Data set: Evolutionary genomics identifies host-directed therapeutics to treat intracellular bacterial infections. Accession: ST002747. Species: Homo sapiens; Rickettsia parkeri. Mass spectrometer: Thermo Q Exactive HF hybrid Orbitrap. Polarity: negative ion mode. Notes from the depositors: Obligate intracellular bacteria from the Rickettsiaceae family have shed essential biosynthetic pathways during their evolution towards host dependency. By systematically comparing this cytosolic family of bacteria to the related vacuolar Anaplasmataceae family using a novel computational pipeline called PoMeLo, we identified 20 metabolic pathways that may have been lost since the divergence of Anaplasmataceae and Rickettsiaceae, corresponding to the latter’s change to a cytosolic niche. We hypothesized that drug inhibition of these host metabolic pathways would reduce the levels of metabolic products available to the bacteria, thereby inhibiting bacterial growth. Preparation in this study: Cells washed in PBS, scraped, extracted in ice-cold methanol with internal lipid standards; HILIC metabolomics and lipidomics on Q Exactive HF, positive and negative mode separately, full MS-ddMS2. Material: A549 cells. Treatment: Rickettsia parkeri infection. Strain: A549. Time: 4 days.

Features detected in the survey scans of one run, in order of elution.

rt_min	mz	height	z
7.88	950.7075	3.7e5	1
7.88	222.4194	2.5e5	-
7.88	222.4261	2.1e5	-
7.88	1138.8560	1.8e5	1
7.89	986.6613	1.3e6	1
7.89	966.6926	7.0e5	1
7.89	344.1354	5.6e5	-
7.89	771.6452	3.0e5	-
7.89	1092.8339	2.3e5	-
7.89	960.7367	2.1e5	-
7.89	1026.7746	2.0e5	-
7.89	662.4402	1.8e5	-
7.90	824.6198	7.0e5	1
7.90	971.6743	4.0e5	1
7.90	942.6789	3.4e5	-
7.90	477.4679	2.7e5	1
7.90	728.6436	2.1e5	-
7.91	745.6327	1.0e6	-
7.91	808.6246	6.9e5	-
7.91	778.6121	4.0e5	1
7.91	1036.6880	3.7e5	1
7.91	655.5532	3.6e5	-
7.91	1050.7060	3.1e5	1
7.91	1036.7697	3.0e5	-
7.91	641.5365	2.4e5	-
7.91	559.3473	2.2e5	-
7.92	561.3036	2.0e5	-
7.93	667.5533	1.4e6	1
7.93	682.5700	9.8e5	1
7.93	721.6126	9.3e5	-
7.93	664.5538	8.2e5	1
7.93	697.6108	7.1e5	-
7.93	809.6277	4.0e5	-
7.93	598.5171	2.2e5	-
7.93	223.0280	2.1e5	-
7.93	684.5429	1.1e6	1
7.93	780.5683	5.9e5	-
7.93	720.5864	3.6e5	-
7.93	823.6198	3.5e5	-
7.93	671.5967	3.0e5	1
7.93	872.6384	2.2e5	-
7.93	997.6922	2.1e5	-
7.93	445.2604	1.9e5	-
7.94	695.5957	1.1e6	1
7.94	657.5242	7.2e5	1
7.94	888.6710	4.2e5	-
7.94	1035.7652	3.9e5	-
7.94	708.5284	3.9e5	-
7.94	722.5595	3.5e5	1
7.94	1010.7040	2.9e5	1
7.94	626.5482	2.7e5	1
7.94	472.2399	2.7e5	-
7.94	702.5680	2.6e5	-
7.94	956.7262	2.6e5	-
7.94	931.6747	2.6e5	1
7.95	751.6219	1.1e6	1
7.95	683.5404	3.3e5	-
7.95	1061.7802	3.2e5	1
7.95	724.6035	2.7e5	-
7.95	695.5416	2.1e5	-
7.95	911.6933	2.0e5	-
7.96	940.7039	7.3e5	-
7.96	719.5846	7.3e5	-
7.96	710.5588	5.2e5	1
7.96	776.6038	4.0e5	-
7.96	453.4590	2.4e5	-
7.96	312.1720	1.8e5	-
7.97	678.6047	2.9e5	-
7.97	641.5850	2.3e5	-
7.97	393.2847	1.9e5	-
7.97	625.5981	1.8e5	-
7.98	747.6266	3.3e5	-
7.98	901.7432	3.2e5	-
7.98	664.6194	2.9e5	-
7.98	894.6199	2.7e5	1
7.98	679.6077	2.0e5	-
7.98	732.6301	1.9e5	-
7.99	806.5982	1.3e6	1
7.99	899.6917	1.3e6	1
7.99	908.6385	6.6e5	1
7.99	978.7229	4.4e5	1
7.99	964.7073	2.5e5	1
7.99	958.7917	2.0e5	1
7.99	760.6086	1.7e6	-
7.99	954.7203	1.1e6	-
7.99	708.6157	9.4e5	-
7.99	957.7290	3.1e5	-
7.99	774.6252	3.0e5	-
7.99	796.6241	2.6e5	-
7.99	878.6987	2.4e5	-
7.99	944.7172	2.2e5	-
8.00	882.7050	1.5e6	1
8.00	693.5714	1.4e6	1
8.00	415.3066	1.1e6	-
8.00	690.5718	8.2e5	-
8.00	1085.7799	7.0e5	1
8.00	638.6105	5.7e5	1
8.00	879.7044	4.2e5	1
8.00	788.6389	4.2e5	1
8.00	1474.2542	3.9e5	1
8.00	624.5951	3.8e5	-
8.00	836.6975	3.8e5	1
8.00	244.0645	2.3e5	-
8.00	845.6111	2.0e5	-
8.01	876.6499	1.7e6	1
8.01	1448.2387	3.7e5	1
8.01	437.2909	3.3e5	-
8.01	800.3876	2.9e5	-
8.01	808.6038	2.9e5	-
8.01	803.6278	2.8e5	-
8.01	895.3740	2.5e5	-
8.01	726.5433	2.0e5	-
8.01	1330.2147	1.9e5	1
8.01	854.6560	1.9e5	-
8.02	761.6113	8.2e5	-
8.02	786.6303	6.9e5	1
8.02	777.3943	6.6e5	1
8.02	770.3652	5.8e5	1
8.02	770.6077	4.2e5	1
8.02	736.6460	4.2e5	1
8.02	958.7317	2.5e5	-
8.02	940.7998	2.4e5	1
8.02	874.4034	2.2e5	-
8.02	984.7435	2.2e5	-
8.02	801.6834	3.4e5	-
8.02	720.6155	2.9e5	-
8.02	1354.2581	2.3e5	-
8.02	1111.7961	2.1e5	-
8.03	878.6566	4.4e5	-
8.03	764.6416	3.3e5	-
8.03	950.6951	1.9e5	-
8.03	1450.2468	1.9e5	-
8.04	938.6917	1.7e6	1
8.04	651.6134	1.6e6	-
8.04	620.5989	1.4e6	1
8.04	301.7948	6.2e5	-
8.04	924.6751	5.5e5	1
8.04	894.3716	4.4e5	-
8.04	943.7123	4.4e5	-
8.04	691.5741	3.8e5	-
8.04	1034.7115	3.7e5	1
8.04	762.6166	3.3e5	-
8.04	1020.6965	3.1e5	1
8.04	834.6401	3.0e5	-
8.04	868.4476	2.4e5	-
8.04	882.4629	2.0e5	-
8.05	658.5742	9.2e5	1
8.05	715.6110	6.2e5	-
8.05	796.4134	6.2e5	-
8.05	734.6406	3.9e5	-
8.05	885.4366	3.3e5	-
8.05	895.7141	2.8e5	-
8.05	1499.2597	2.5e5	-
8.05	722.4266	2.2e5	-
8.05	932.6377	3.8e5	1
8.06	329.2488	2.0e5	-
8.07	673.6262	1.1e6	1
8.07	894.7171	6.3e5	-
8.07	652.6164	3.5e5	-
8.07	970.6686	3.4e5	1
8.07	712.6418	3.2e5	-
8.07	955.6759	2.6e5	-
8.07	810.5945	2.0e5	-
8.07	669.6094	1.9e5	-
8.07	688.5852	6.5e5	-
8.07	734.5951	5.5e5	1
8.07	745.6328	2.3e5	-
8.08	664.6283	1.7e6	1
8.08	704.6320	8.3e5	1
8.08	985.7494	3.8e5	-
8.08	764.6028	2.6e5	-
8.08	544.4410	2.2e5	-
8.09	780.5790	4.4e5	-
8.09	807.4245	2.0e5	1
8.10	672.6298	2.6e5	-
8.10	708.6083	1.0e6	-
8.10	756.6637	4.4e5	1
8.10	813.6819	2.6e5	1
8.10	833.6167	2.2e5	-
8.10	640.5817	1.9e5	1
8.11	718.6370	1.4e6	1
8.11	898.6924	6.5e5	-
8.11	956.7185	3.2e5	-
8.11	715.6414	3.0e5	-
8.11	714.6512	1.9e5	-
8.12	891.6953	3.6e5	-
8.12	712.6222	3.2e5	-
8.12	716.6239	1.9e5	-
8.13	969.7294	6.1e5	1
8.13	890.6955	3.8e5	-
8.13	301.7867	2.8e5	-
8.13	924.7172	1.9e5	-
8.13	1011.7648	1.3e6	-
8.13	731.6550	9.0e5	-
8.13	872.6768	6.4e5	-
8.13	808.6015	2.1e5	-
8.14	802.6260	1.0e6	-
8.14	955.7165	6.6e5	-
8.14	942.7187	4.4e5	-
8.14	868.6068	2.4e5	1
8.14	938.7243	2.3e5	1
8.15	806.5981	9.5e5	-
8.15	882.6229	6.1e5	1
8.15	710.5576	3.4e5	1
8.16	739.6219	1.1e6	1
8.16	1012.7682	8.3e5	1
8.17	1038.7837	7.1e5	-
8.17	708.5853	2.4e5	-
8.17	712.6027	2.1e5	-
8.18	886.6979	1.7e6	1
8.18	840.6926	1.1e6	1
8.18	982.7173	5.6e5	1
8.19	876.6686	1.0e6	1
8.19	862.6925	8.8e5	1
8.19	848.6767	6.7e5	1
8.19	301.7924	3.1e5	-
8.19	1039.7869	3.0e5	1
8.19	1291.8713	2.0e5	-
8.20	903.6873	1.6e6	1
8.20	1037.7804	1.1e6	-
8.20	508.3498	6.1e5	-
8.20	968.6998	3.6e5	1
8.20	970.7109	3.0e5	1
8.20	708.5293	2.1e5	-
8.20	838.6354	1.9e5	-
8.21	914.7251	9.6e5	1
8.21	808.6250	5.3e5	1
8.21	960.7443	4.5e5	1
8.21	1222.8405	3.3e5	-
8.21	956.6928	2.4e5	-
8.21	874.6912	1.4e6	-
8.21	926.7254	2.0e5	1
8.22	394.2629	8.1e5	-
8.22	917.7380	3.2e5	1
8.24	684.6062	4.5e5	-
8.24	1223.8453	2.3e5	1
8.24	1318.8899	1.4e6	-
8.24	875.6948	1.3e6	1
8.24	712.6306	1.1e6	1
8.24	708.6084	7.9e5	-
8.24	872.7232	7.7e5	-
8.24	716.5850	4.3e5	-
8.24	709.6475	4.2e5	-
8.24	1339.8684	3.7e5	-
8.24	832.6141	3.1e5	-
8.24	715.6370	2.8e5	1
8.24	691.6376	2.6e5	-
8.25	685.6132	1.6e6	1
8.25	733.6007	9.0e5	-
8.25	720.5882	3.7e5	-
8.25	986.7604	2.4e5	1
8.25	689.5731	2.0e5	-
8.26	736.5760	4.7e5	1
8.26	509.3521	2.2e5	-
8.26	709.5552	2.1e5	-
8.27	1317.8868	1.7e6	-
8.27	1319.8933	6.5e5	1
8.27	668.6214	4.6e5	1
8.27	658.5924	4.1e5	1
8.27	717.5889	1.9e5	-
8.27	719.5850	7.3e5	-
8.27	682.6363	5.9e5	1
8.27	734.6034	4.9e5	-
8.27	1063.7963	4.0e5	1
8.27	858.7038	3.6e5	-
8.28	1340.8725	2.7e5	-
8.28	369.2408	1.9e5	-
8.29	810.6400	1.7e6	1
8.29	689.6214	8.0e5	1
8.29	806.5980	7.1e5	1
8.29	1367.8930	5.6e5	-
8.29	367.2440	5.1e5	-
8.29	646.6146	5.0e5	1
8.29	866.6276	3.8e5	1
8.29	759.6144	2.7e5	-
8.29	758.6078	2.3e5	-
8.29	713.6052	2.0e5	1
8.30	840.6499	5.3e5	1
8.30	836.6556	3.5e5	1
8.30	760.6098	5.4e5	1
8.30	671.4469	4.3e5	1
8.30	727.6624	2.1e5	-
8.30	665.5368	1.9e5	-
8.31	739.6224	7.1e5	1
8.31	820.6106	2.2e5	1
8.32	1365.8838	1.3e6	1
8.32	730.6402	1.2e6	1
8.32	696.6081	9.1e5	-
8.32	726.6186	5.2e5	-
8.32	980.7339	3.9e5	1
8.32	872.6403	2.5e5	1
8.32	1368.9004	2.2e5	-
8.32	301.7912	6.8e5	-
8.32	887.6930	6.7e5	-
8.32	1393.9140	6.1e5	1
8.32	860.6755	3.8e5	-
8.32	671.9506	3.8e5	2
8.32	703.6376	3.1e5	1
8.32	744.6635	2.9e5	1
8.33	814.6343	1.0e6	1
8.33	736.6482	5.6e5	-
8.33	966.7206	4.3e5	1
8.33	774.6268	2.7e5	1
8.33	223.0279	2.4e5	-
8.34	660.6305	2.2e5	-
8.35	690.6425	5.5e5	1
8.35	744.5534	2.8e5	-
8.36	712.6386	1.4e6	1
8.36	750.6665	9.8e5	1
8.36	932.7281	6.3e5	-
8.36	804.6411	6.2e5	1
8.36	794.5991	5.1e5	1
8.36	998.7033	4.7e5	-
8.36	793.6373	3.1e5	-
8.36	913.7038	2.7e5	-
8.36	861.6796	2.1e5	-
8.36	677.6212	1.2e6	1
8.36	870.7055	9.9e5	1
8.36	765.6373	3.4e5	1
8.37	661.6272	3.0e5	-
8.37	741.6445	1.8e5	-
8.38	806.6510	8.7e5	1
8.38	718.6479	8.5e5	1
8.38	634.6149	8.2e5	1
8.38	748.6091	4.8e5	-
8.38	738.6247	4.2e5	-
8.38	864.6498	3.9e5	1
8.38	704.6576	2.5e5	-
8.38	776.6411	2.3e5	-
8.38	705.6612	2.1e5	-
8.38	1373.9303	1.9e5	-
8.38	1060.7907	1.8e5	1
8.38	792.6350	6.1e5	-
8.38	1419.9298	5.3e5	1
8.38	1012.7207	4.5e5	-
8.38	933.7322	2.2e5	-
8.38	752.6430	2.2e5	-
8.38	798.6827	1.9e5	-
8.38	849.6334	1.9e5	-
8.39	740.6421	4.4e5	-
8.39	782.6519	3.2e5	1
8.39	684.9583	3.1e5	2
8.39	958.8085	2.7e5	1
8.39	796.6683	2.5e5	-
8.40	786.6349	1.0e6	1
8.40	1391.8989	1.0e6	1
8.40	756.6358	2.1e5	-
8.41	678.6433	1.1e6	1
8.41	986.7088	2.4e5	-
8.41	684.4570	3.6e5	-
8.42	969.7297	6.9e5	1
8.42	1024.7215	5.1e5	-
8.42	676.6258	3.3e5	-
8.42	827.6970	2.5e5	-
8.43	904.7054	1.5e6	1
8.43	1038.7363	5.5e5	1
8.43	959.7004	3.9e5	1
8.43	982.7520	3.5e5	-
8.43	877.6985	2.0e5	-
8.44	939.7192	4.5e5	1
8.44	679.6007	2.1e5	-
8.44	983.7464	7.5e5	1
8.44	758.4444	3.2e5	1
8.45	968.7353	3.0e5	-
8.46	1025.7251	3.4e5	1
8.46	626.5485	3.3e5	1
8.46	818.4664	2.7e5	1
8.46	954.7583	2.1e5	1
8.46	676.3930	1.9e5	-
8.47	1004.7707	5.7e5	1
8.47	696.6087	5.0e5	-
8.47	1332.9054	2.9e5	1
8.48	854.7095	1.1e6	1
8.48	726.6177	6.4e5	-
8.48	878.6642	5.0e5	1
8.48	1398.9425	4.7e5	1
8.48	835.4567	3.3e5	1
8.48	933.6876	3.3e5	1
8.48	832.4822	2.8e5	1
8.48	1013.7240	2.6e5	-
8.48	697.4639	1.9e5	2
8.49	996.7348	5.5e5	-
8.49	999.7075	3.1e5	1
8.49	755.6443	2.3e5	-
8.49	900.7164	1.5e6	-
8.49	852.6505	1.2e6	1
8.49	1331.9020	3.3e5	-
8.49	980.7738	2.4e5	-
8.50	890.6876	1.7e6	1
8.50	780.5678	8.4e5	1
8.50	708.5285	2.5e5	1
8.50	561.3039	2.5e5	1
8.50	586.3276	2.3e5	1
8.50	1015.6930	2.0e5	-
8.51	997.7385	3.5e5	-
8.51	980.7291	1.9e5	1
8.52	1357.9179	1.3e6	1
8.52	822.6149	9.8e5	1
8.52	1417.9152	6.2e5	1
8.53	675.3908	4.0e5	-
